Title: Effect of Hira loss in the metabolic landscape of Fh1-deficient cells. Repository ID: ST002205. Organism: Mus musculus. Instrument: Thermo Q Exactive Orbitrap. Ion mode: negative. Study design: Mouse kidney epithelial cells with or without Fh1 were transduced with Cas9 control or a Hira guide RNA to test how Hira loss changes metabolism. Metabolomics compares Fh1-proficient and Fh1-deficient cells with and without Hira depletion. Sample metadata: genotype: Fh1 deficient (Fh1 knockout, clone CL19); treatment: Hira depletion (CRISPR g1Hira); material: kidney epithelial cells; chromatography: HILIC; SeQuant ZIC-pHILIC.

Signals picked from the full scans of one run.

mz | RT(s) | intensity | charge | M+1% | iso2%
282.954 | 766 | 8.9e5 | - | - | -
96.963 | 766 | 1.3e5 | - | - | -
96.977 | 766 | 8.8e4 | - | - | -
506.004 | 766 | 8.4e4 | - | - | -
125.900 | 767 | 1.5e5 | - | - | -
87.009 | 768 | 4.1e5 | - | - | -
303.084 | 768 | 3.0e5 | - | - | -
401.051 | 768 | 1.2e5 | - | - | -
625.948 | 768 | 1.1e5 | - | - | -
158.926 | 771 | 1.5e5 | - | - | -
239.060 | 771 | 1.4e5 | - | - | -
194.083 | 771 | 7.5e4 | - | - | -
145.124 | 772 | 1.1e5 | - | - | -
354.839 | 772 | 1.0e5 | - | - | -
352.891 | 772 | 8.0e4 | - | - | -
93.019 | 772 | 7.6e4 | - | - | -
125.900 | 773 | 1.3e5 | - | - | -
110.072 | 773 | 8.1e4 | - | - | -
192.023 | 776 | 1.1e5 | - | - | -
96.977 | 776 | 1.0e5 | - | - | -
197.895 | 778 | 6.2e5 | - | - | -
125.900 | 778 | 1.4e5 | - | - | -
334.001 | 778 | 9.3e4 | - | - | -
333.992 | 778 | 8.2e4 | - | - | -
402.012 | 779 | 3.0e5 | 1 | 11 | -
218.013 | 779 | 2.2e5 | - | - | -
200.987 | 779 | 1.5e5 | - | - | -
343.068 | 779 | 1.3e5 | - | - | -
289.068 | 780 | 2.0e5 | - | - | -
186.965 | 780 | 9.5e4 | - | - | -
88.988 | 781 | 8.8e5 | - | - | -
140.036 | 781 | 1.5e5 | - | - | -
387.035 | 781 | 9.4e4 | - | - | -
221.151 | 782 | 9.0e4 | - | - | -
532.842 | 782 | 7.7e4 | - | - | -
588.076 | 783 | 3.3e5 | - | - | -
243.018 | 783 | 1.0e5 | - | - | -
293.534 | 783 | 1.0e5 | - | - | -
87.009 | 785 | 3.8e5 | - | - | -
98.956 | 786 | 8.3e5 | - | - | -
611.146 | 786 | 5.7e5 | 1 | 25 | 9
305.069 | 786 | 4.2e5 | 2 | 25 | -
153.067 | 786 | 2.6e5 | - | - | -
372.041 | 787 | 1.5e5 | 2 | 32 | -
275.089 | 787 | 9.8e4 | - | - | -
353.005 | 788 | 1.4e5 | - | - | -
371.539 | 789 | 8.1e5 | 1 | 6 | -
196.886 | 789 | 6.0e5 | - | - | -
176.917 | 789 | 5.3e5 | - | - | -
195.927 | 789 | 5.2e5 | - | - | -
744.086 | 789 | 3.1e5 | 1 | 29 | -
272.915 | 789 | 2.4e5 | - | - | -
236.894 | 789 | 1.8e5 | - | - | -
252.915 | 789 | 1.7e5 | - | - | -
292.915 | 789 | 1.4e5 | - | - | -
308.049 | 789 | 1.4e5 | - | - | -
216.910 | 789 | 1.2e5 | - | - | -
155.108 | 789 | 9.5e4 | - | - | -
234.959 | 789 | 9.2e4 | - | - | -
314.896 | 790 | 1.9e5 | - | - | -
97.960 | 790 | 1.9e5 | - | - | -
216.919 | 790 | 1.7e5 | - | - | -
334.871 | 790 | 1.5e5 | - | - | -
92.022 | 790 | 1.3e5 | - | - | -
175.937 | 790 | 8.6e4 | - | - | -
332.882 | 790 | 8.5e4 | - | - | -
118.942 | 790 | 8.4e4 | - | - | -
270.926 | 792 | 8.7e4 | - | - | -
121.030 | 793 | 9.1e5 | - | - | -
261.073 | 793 | 7.9e5 | 1 | 12 | -
266.901 | 793 | 3.2e5 | - | - | -
113.025 | 793 | 2.0e5 | - | - | -
334.958 | 793 | 1.6e5 | - | - | -
306.990 | 793 | 1.2e5 | - | - | -
244.953 | 794 | 1.1e5 | - | - | -
324.919 | 794 | 9.1e4 | - | - | -
197.886 | 794 | 7.7e4 | - | - | -
247.058 | 795 | 3.5e5 | - | - | -
294.863 | 795 | 9.8e4 | - | - | -
229.047 | 795 | 9.5e4 | - | - | -
338.980 | 795 | 7.8e4 | - | - | -
129.020 | 796 | 9.5e5 | - | - | -
85.029 | 796 | 4.6e5 | - | - | -
76.970 | 796 | 2.3e5 | - | - | -
125.900 | 796 | 1.4e5 | - | - | -
352.959 | 796 | 1.3e5 | - | - | -
236.975 | 796 | 1.0e5 | - | - | -
264.952 | 796 | 8.8e4 | - | - | -
196.941 | 796 | 8.7e4 | - | - | -
282.954 | 797 | 7.4e5 | - | - | -
244.998 | 797 | 1.3e5 | - | - | -
264.743 | 797 | 8.0e4 | - | - | -
504.013 | 799 | 1.1e5 | - | - | -
406.035 | 801 | 1.2e5 | - | - | -
156.961 | 801 | 7.6e4 | - | - | -
138.020 | 802 | 7.9e5 | - | - | -
268.740 | 802 | 1.6e5 | - | - | -
80.965 | 803 | 3.0e5 | - | - | -
96.972 | 803 | 1.6e5 | - | - | -
532.843 | 803 | 9.3e4 | - | - | -
158.926 | 806 | 8.8e4 | - | - | -
93.035 | 807 | 1.0e6 | - | - | -
125.900 | 808 | 1.1e5 | - | - | -
388.935 | 808 | 8.9e4 | - | - | -
442.018 | 809 | 2.8e5 | - | - | -
290.968 | 809 | 1.4e5 | - | - | -
184.977 | 809 | 8.4e4 | - | - | -
580.940 | 809 | 8.0e4 | - | - | -
604.072 | 810 | 1.5e5 | - | - | -
219.165 | 810 | 9.3e4 | - | - | -
129.092 | 814 | 9.8e5 | - | - | -
196.951 | 814 | 8.5e4 | - | - | -
284.912 | 814 | 7.9e4 | - | - | -
175.025 | 815 | 9.2e4 | - | - | -
158.926 | 815 | 7.6e4 | - | - | -
87.009 | 816 | 4.0e5 | - | - | -
96.977 | 816 | 1.1e5 | - | - | -
454.840 | 816 | 9.6e4 | - | - | -
504.931 | 818 | 9.5e4 | - | - | -
363.126 | 821 | 1.2e5 | - | - | -
434.865 | 821 | 9.7e4 | - | - | -
87.009 | 822 | 3.6e5 | - | - | -
125.900 | 823 | 1.3e5 | - | - | -
234.969 | 823 | 7.8e4 | - | - | -
263.041 | 823 | 7.6e4 | - | - | -
236.984 | 824 | 2.4e5 | - | - | -
352.891 | 824 | 1.2e5 | - | - | -
189.004 | 824 | 1.1e5 | - | - | -
334.880 | 825 | 8.1e5 | - | - | -
394.847 | 825 | 2.5e5 | - | - | -
135.945 | 825 | 8.5e4 | - | - | -
138.020 | 827 | 7.5e5 | - | - | -
265.149 | 827 | 2.5e5 | - | - | -
158.926 | 827 | 8.4e4 | - | - | -
125.900 | 828 | 1.2e5 | - | - | -
172.993 | 829 | 1.3e5 | - | - | -
282.963 | 830 | 1.4e5 | - | - | -
107.934 | 830 | 1.3e5 | - | - | -
184.986 | 831 | 8.4e5 | 1 | 5 | -
159.114 | 831 | 1.0e5 | - | - | -
136.992 | 832 | 6.2e5 | - | - | -
230.530 | 832 | 5.7e5 | 2 | 15 | -
462.068 | 832 | 3.6e5 | 1 | 17 | -
125.900 | 832 | 1.3e5 | - | - | -
195.992 | 832 | 9.8e4 | - | - | -
444.071 | 834 | 9.3e4 | - | - | -
542.048 | 834 | 9.3e4 | - | - | -
210.541 | 835 | 6.3e5 | 2 | 15 | -
173.009 | 835 | 3.0e5 | - | - | -
116.983 | 835 | 1.3e5 | - | - | -
279.981 | 836 | 1.5e5 | - | - | -
520.066 | 836 | 1.3e5 | - | - | -
481.978 | 837 | 2.8e5 | - | - | -
205.036 | 837 | 9.5e4 | - | - | -
197.895 | 838 | 7.2e5 | - | - | -
178.885 | 838 | 6.7e5 | - | - | -
219.165 | 838 | 9.0e4 | - | - | -
202.943 | 839 | 8.8e4 | - | - | -
194.901 | 842 | 3.3e5 | - | - | -
354.839 | 843 | 1.9e5 | - | - | -
198.894 | 843 | 1.8e5 | - | - | -
248.024 | 843 | 8.3e4 | - | - | -
144.759 | 848 | 1.3e5 | - | - | -
99.056 | 849 | 7.6e4 | - | - | -
198.899 | 850 | 8.8e4 | - | - | -
223.134 | 852 | 7.6e4 | - | - | -
87.009 | 857 | 3.7e5 | - | - | -
255.913 | 857 | 1.0e5 | - | - | -
93.035 | 858 | 1.0e6 | - | - | -
256.911 | 861 | 8.2e4 | - | - | -
392.858 | 862 | 1.2e5 | - | - | -
374.847 | 863 | 1.5e5 | - | - | -
296.870 | 863 | 1.2e5 | - | - | -
314.881 | 864 | 8.5e5 | - | - | -
111.009 | 864 | 4.4e5 | - | - | -
332.891 | 864 | 1.3e5 | - | - | -
125.900 | 865 | 8.7e4 | - | - | -
84.009 | 866 | 8.1e5 | - | - | -
275.873 | 869 | 2.1e5 | - | - | -
348.903 | 870 | 1.0e5 | - | - | -
125.900 | 870 | 9.8e4 | - | - | -
196.905 | 870 | 9.0e4 | - | - | -
179.885 | 870 | 8.3e4 | - | - | -
276.870 | 870 | 7.7e4 | - | - | -
226.030 | 871 | 4.5e5 | 2 | 14 | -
453.068 | 871 | 3.8e5 | 1 | 15 | -
314.962 | 871 | 1.1e5 | - | - | -
315.880 | 871 | 9.2e4 | - | - | -
236.903 | 872 | 4.7e5 | - | - | -
87.009 | 875 | 3.7e5 | - | - | -
352.850 | 875 | 2.7e5 | - | - | -
174.989 | 875 | 1.0e5 | - | - | -
73.029 | 876 | 4.5e5 | - | - | -
521.985 | 877 | 1.8e5 | - | - | -
111.009 | 878 | 5.9e5 | - | - | -
176.896 | 880 | 9.5e4 | - | - | -
178.894 | 880 | 9.0e4 | - | - | -
116.929 | 882 | 1.0e6 | - | - | -
336.888 | 882 | 1.3e5 | - | - | -
351.051 | 882 | 1.1e5 | - | - | -
265.058 | 882 | 8.1e4 | - | - | -
93.035 | 883 | 1.0e6 | - | - | -
191.029 | 884 | 8.3e4 | - | - | -
102.986 | 885 | 3.1e5 | - | - | -
225.008 | 885 | 8.7e4 | - | - | -
219.186 | 886 | 8.1e4 | - | - | -
234.992 | 887 | 8.8e5 | 1 | 6 | -
358.901 | 887 | 4.5e5 | - | - | -
209.009 | 887 | 2.0e5 | - | - | -
84.009 | 890 | 7.4e5 | - | - | -
80.917 | 890 | 2.5e5 | - | - | -
223.029 | 890 | 9.4e4 | - | - | -
156.949 | 890 | 7.8e4 | - | - | -
96.960 | 891 | 9.9e5 | - | - | -
78.959 | 891 | 7.9e5 | - | - | -
111.009 | 891 | 6.7e5 | - | - | -
87.009 | 891 | 4.1e5 | - | - | -
93.035 | 892 | 1.0e6 | - | - | -
272.884 | 892 | 5.6e5 | - | - | -
191.011 | 893 | 9.6e4 | - | - | -
272.924 | 894 | 8.3e4 | - | - | -
195.906 | 896 | 6.4e5 | - | - | -
338.989 | 897 | 3.5e5 | - | - | -
85.029 | 898 | 2.9e5 | - | - | -
143.916 | 898 | 1.3e5 | - | - | -
175.947 | 898 | 1.2e5 | - | - | -
198.955 | 898 | 9.7e4 | - | - | -
271.082 | 899 | 1.4e5 | - | - | -
125.900 | 899 | 8.3e4 | - | - | -
131.083 | 900 | 4.5e5 | - | - | -
293.064 | 901 | 8.9e4 | - | - | -
121.030 | 903 | 8.6e5 | - | - | -
195.087 | 903 | 8.2e4 | - | - | -
111.009 | 904 | 7.3e5 | - | - | -
273.884 | 905 | 1.3e5 | - | - | -
210.992 | 906 | 1.8e5 | - | - | -
194.901 | 906 | 1.6e5 | - | - | -
191.029 | 908 | 9.9e4 | - | - | -
93.035 | 910 | 1.0e6 | - | - | -
114.933 | 910 | 2.8e5 | - | - | -
125.900 | 912 | 8.9e4 | - | - | -
270.926 | 914 | 1.0e5 | - | - | -
75.009 | 915 | 3.7e5 | - | - | -
219.165 | 915 | 8.5e4 | - | - | -
196.903 | 917 | 1.6e5 | - | - | -
356.862 | 917 | 7.8e4 | - | - | -
80.917 | 918 | 3.3e5 | - | - | -
85.029 | 920 | 3.1e5 | - | - | -
87.045 | 921 | 9.7e5 | - | - | -
196.976 | 921 | 9.4e5 | 1 | 6 | 5
129.092 | 921 | 9.1e5 | - | - | -
194.901 | 921 | 1.8e5 | - | - | -
390.869 | 921 | 1.7e5 | - | - | -
219.186 | 921 | 8.5e4 | - | - | -
138.020 | 923 | 7.7e5 | - | - | -
408.880 | 923 | 1.5e5 | - | - | -
426.891 | 923 | 1.0e5 | - | - | -
152.987 | 923 | 9.9e4 | - | - | -
350.862 | 923 | 7.5e4 | - | - | -
111.009 | 926 | 7.7e5 | - | - | -
118.918 | 926 | 1.1e5 | - | - | -
254.982 | 927 | 8.8e4 | - | - | -
80.917 | 928 | 3.4e5 | - | - | -
98.967 | 928 | 2.1e5 | - | - | -
191.029 | 928 | 9.5e4 | - | - | -
191.013 | 928 | 8.8e4 | - | - | -
93.019 | 932 | 1.0e5 | - | - | -
172.026 | 933 | 1.2e5 | - | - | -
125.900 | 933 | 1.0e5 | - | - | -
172.001 | 933 | 9.6e4 | - | - | -
191.029 | 933 | 8.7e4 | - | - | -
461.161 | 934 | 7.7e4 | - | - | -
90.971 | 937 | 1.6e5 | - | - | -
176.944 | 938 | 7.9e4 | - | - | -
234.914 | 941 | 1.0e6 | - | - | -
294.994 | 941 | 1.4e5 | - | - | -
313.891 | 941 | 1.4e5 | - | - | -
294.881 | 941 | 1.1e5 | - | - | -
93.035 | 942 | 1.0e6 | - | - | -
312.892 | 942 | 7.7e5 | - | - | -
111.009 | 942 | 7.7e5 | - | - | -
330.902 | 942 | 6.6e5 | 1 | 17 | -
253.924 | 942 | 1.5e5 | - | - | -
141.003 | 942 | 1.3e5 | - | - | -
390.951 | 942 | 1.1e5 | - | - | -
219.186 | 942 | 8.6e4 | - | - | -
255.882 | 942 | 7.5e4 | - | - | -
80.917 | 944 | 4.1e5 | - | - | -
78.919 | 944 | 3.5e5 | - | - | -
192.912 | 944 | 2.1e5 | - | - | -
125.900 | 944 | 8.1e4 | - | - | -
87.009 | 945 | 3.9e5 | - | - | -
348.913 | 945 | 2.1e5 | - | - | -
312.973 | 945 | 1.6e5 | - | - | -
191.028 | 945 | 9.2e4 | - | - | -
254.921 | 945 | 8.9e4 | - | - | -
111.009 | 947 | 7.4e5 | - | - | -
286.014 | 947 | 8.8e4 | - | - | -
191.013 | 948 | 8.0e4 | - | - | -
78.919 | 951 | 3.7e5 | - | - | -
155.002 | 951 | 1.1e5 | - | - | -
235.914 | 951 | 9.9e4 | - | - | -
111.009 | 952 | 7.9e5 | - | - | -
80.917 | 952 | 4.3e5 | - | - | -
184.062 | 952 | 3.0e5 | - | - | -
117.929 | 952 | 1.4e5 | - | - | -
240.088 | 952 | 8.9e4 | - | - | -
76.970 | 953 | 2.2e5 | - | - | -
78.959 | 954 | 5.7e5 | - | - | -
87.009 | 954 | 4.0e5 | - | - | -
170.083 | 955 | 1.1e5 | - | - | -
330.862 | 958 | 1.5e5 | - | - | -
332.860 | 959 | 1.6e5 | - | - | -
193.024 | 960 | 2.1e5 | - | - | -
100.040 | 961 | 1.3e5 | - | - | -
282.099 | 961 | 1.0e5 | - | - | -
254.883 | 962 | 6.1e5 | - | - | -
252.885 | 962 | 5.5e5 | - | - | -
78.919 | 962 | 4.3e5 | - | - | -
140.011 | 962 | 1.0e5 | - | - | -
125.900 | 962 | 8.6e4 | - | - | -
172.971 | 964 | 7.7e4 | - | - | -
111.009 | 965 | 8.2e5 | - | - | -
140.072 | 965 | 7.2e5 | - | - | -
157.051 | 965 | 4.9e5 | - | - | -
80.917 | 965 | 4.6e5 | - | - | -
215.057 | 965 | 3.0e5 | - | - | -
191.011 | 965 | 9.3e4 | - | - | -
87.009 | 966 | 4.3e5 | - | - | -
96.977 | 966 | 1.4e5 | - | - | -
129.092 | 967 | 8.8e5 | - | - | -
93.035 | 968 | 1.0e6 | - | - | -
85.029 | 968 | 3.1e5 | - | - | -
124.041 | 971 | 3.8e5 | - | - | -
189.041 | 971 | 1.1e5 | - | - | -
125.900 | 971 | 1.0e5 | - | - | -
78.959 | 972 | 4.7e5 | - | - | -
158.926 | 972 | 2.2e5 | - | - | -
340.841 | 972 | 1.3e5 | - | - | -
80.917 | 974 | 4.9e5 | - | - | -
125.900 | 974 | 9.5e4 | - | - | -
78.919 | 975 | 3.6e5 | - | - | -
146.046 | 975 | 8.8e4 | - | - | -
229.072 | 976 | 1.5e5 | - | - | -
238.911 | 976 | 8.6e4 | - | - | -
235.954 | 978 | 3.3e5 | - | - | -
313.932 | 978 | 1.6e5 | - | - | -
243.088 | 978 | 1.2e5 | - | - | -
78.959 | 979 | 3.9e5 | - | - | -
201.077 | 979 | 1.3e5 | - | - | -
239.141 | 980 | 6.5e5 | - | - | -
147.030 | 980 | 5.6e5 | - | - | -
238.109 | 980 | 4.6e5 | - | - | -
129.033 | 980 | 4.4e5 | - | - | -
173.046 | 980 | 2.6e5 | - | - | -
241.072 | 980 | 1.0e5 | - | - | -
165.020 | 981 | 4.9e5 | - | - | -
199.061 | 981 | 1.7e5 | - | - | -
195.051 | 981 | 1.0e5 | - | - | -
76.970 | 982 | 2.6e5 | - | - | -
140.920 | 982 | 1.7e5 | - | - | -
187.061 | 983 | 2.2e5 | - | - | -
159.066 | 983 | 1.9e5 | - | - | -
142.917 | 985 | 1.6e5 | - | - | -
238.128 | 985 | 7.9e4 | - | - | -
164.036 | 986 | 2.5e5 | - | - | -
174.955 | 986 | 1.2e5 | - | - | -
80.917 | 987 | 3.2e5 | - | - | -
185.046 | 987 | 1.2e5 | - | - | -
398.825 | 987 | 8.7e4 | - | - | -
100.986 | 988 | 9.0e5 | - | - | -
293.177 | 988 | 4.0e5 | 1 | 19 | -
154.948 | 988 | 3.6e5 | - | - | -
156.067 | 988 | 1.6e5 | - | - | -
120.972 | 988 | 1.2e5 | - | - | -
260.893 | 988 | 1.2e5 | - | - | -
219.187 | 988 | 7.9e4 | - | - | -
237.125 | 989 | 5.8e5 | - | - | -
94.993 | 989 | 3.7e5 | - | - | -
173.958 | 989 | 2.0e5 | - | - | -
232.925 | 989 | 1.9e5 | - | - | -
444.200 | 989 | 1.2e5 | - | - | -
240.144 | 989 | 7.7e4 | - | - | -
154.037 | 991 | 1.3e5 | - | - | -
146.966 | 992 | 3.8e5 | - | - | -
381.204 | 992 | 9.9e4 | - | - | -
80.012 | 993 | 5.6e5 | - | - | -
166.957 | 993 | 4.3e5 | - | - | -
85.029 | 994 | 2.8e5 | - | - | -
101.981 | 994 | 9.9e4 | - | - | -
125.900 | 994 | 9.3e4 | - | - | -
136.962 | 995 | 2.2e5 | - | - | -
204.914 | 995 | 1.0e5 | - | - | -
180.952 | 995 | 8.7e4 | - | - | -
158.944 | 996 | 8.4e5 | - | - | -
118.952 | 996 | 4.4e5 | - | - | -
84.991 | 996 | 3.9e5 | - | - | -
200.958 | 996 | 1.8e5 | - | - | -
312.012 | 996 | 1.6e5 | - | - | -
250.037 | 996 | 1.4e5 | - | - | -
